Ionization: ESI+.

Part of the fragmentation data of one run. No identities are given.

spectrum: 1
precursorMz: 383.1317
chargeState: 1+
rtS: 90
peaks:
- [70.0656, 8]
- [72.0812, 8]
- [79.8955, 5]
- [84.0809, 10]
- [86.0966, 6]
- [91.8879, 7]
- [93.9920, 5]
- [100.0545, 5]
- [110.0716, 7]
- [120.0812, 6]
- [126.1161, 5]
- [157.9454, 5]
- [185.0431, 6]
- [192.0884, 8]
- [220.0716, 9]
- [221.0788, 17]
- [237.1248, 9]
- [238.0942, 7]
- [269.8369, 5]
- [282.1289, 5]
- [383.1312, 100]

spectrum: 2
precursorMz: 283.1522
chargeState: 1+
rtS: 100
peaks:
- [70.0655, 5]
- [71.0857, 2]
- [83.0604, 3]
- [84.0810, 8]
- [89.0597, 4]
- [109.0397, 6]
- [114.8805, 2]
- [116.0707, 3]
- [121.0645, 3]
- [123.9397, 2]
- [131.9061, 2]
- [133.1022, 2]
- [142.1230, 7]
- [148.8286, 2]
- [243.8483, 3]
- [265.1415, 6]
- [283.1517, 100]

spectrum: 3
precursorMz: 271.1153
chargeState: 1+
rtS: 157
peaks:
- [83.0493, 14]
- [93.0700, 14]
- [95.0857, 15]
- [99.0441, 21]
- [107.0856, 12]
- [109.0650, 16]
- [123.0804, 12]
- [125.0964, 16]
- [127.0756, 23]
- [133.1013, 13]
- [135.0807, 18]
- [153.0912, 12]
- [159.0805, 15]
- [175.1119, 12]
- [193.1228, 13]
- [195.1019, 15]
- [217.1223, 15]
- [219.1017, 23]
- [235.1332, 17]
- [237.1120, 14]
- [244.0970, 14]
- [271.1153, 100]

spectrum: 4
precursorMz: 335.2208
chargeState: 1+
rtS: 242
peaks:
- [55.0547, 13]
- [69.0702, 14]
- [81.0701, 18]
- [93.0700, 19]
- [95.0856, 23]
- [97.0648, 24]
- [99.0439, 17]
- [101.0598, 14]
- [105.0700, 14]
- [107.0856, 13]
- [109.1013, 23]
- [111.0806, 24]
- [119.0858, 15]
- [121.1014, 19]
- [123.0806, 25]
- [125.0964, 14]
- [130.0654, 19]
- [133.1014, 14]
- [135.0807, 14]
- [145.1012, 23]
- [176.0710, 27]
- [335.2192, 100]

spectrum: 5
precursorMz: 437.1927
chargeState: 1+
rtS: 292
peaks:
- [67.0546, 9]
- [69.0703, 9]
- [70.0655, 6]
- [81.0700, 9]
- [89.0598, 9]
- [95.0855, 9]
- [99.0443, 8]
- [105.0701, 7]
- [107.0856, 11]
- [109.1014, 9]
- [119.0857, 8]
- [121.1014, 9]
- [128.1073, 9]
- [135.1172, 15]
- [145.1016, 6]
- [147.1173, 7]
- [149.0235, 6]
- [149.0965, 6]
- [165.0914, 9]
- [320.2959, 6]
- [418.3143, 10]
- [437.1934, 100]

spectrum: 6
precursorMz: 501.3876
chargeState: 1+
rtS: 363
peaks:
- [69.0703, 3]
- [88.9526, 4]
- [89.0599, 8]
- [133.0859, 4]
- [173.8062, 3]
- [216.0121, 4]
- [237.1290, 4]
- [259.9855, 5]
- [280.2670, 4]
- [320.1269, 4]
- [323.2715, 4]
- [501.3925, 100]

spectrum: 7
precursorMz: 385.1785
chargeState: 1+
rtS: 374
peaks:
- [53.0685, 3]
- [81.0702, 4]
- [81.9494, 4]
- [85.9050, 4]
- [95.0856, 5]
- [120.0658, 11]
- [123.0419, 6]
- [135.0442, 6]
- [241.8314, 4]
- [243.9779, 4]
- [265.3141, 4]
- [369.2787, 5]
- [385.1784, 100]

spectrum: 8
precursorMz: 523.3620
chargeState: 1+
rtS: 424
peaks:
- [69.0703, 10]
- [78.0155, 7]
- [85.9692, 7]
- [89.0597, 9]
- [90.9902, 8]
- [91.8877, 8]
- [97.0651, 9]
- [99.0441, 9]
- [122.8981, 8]
- [123.0807, 10]
- [140.0691, 11]
- [143.0797, 7]
- [177.9666, 8]
- [184.8894, 17]
- [211.0947, 20]
- [252.8767, 19]
- [320.8645, 9]
- [391.7579, 10]
- [449.2552, 8]
- [482.5870, 9]
- [488.0424, 8]
- [523.3619, 100]
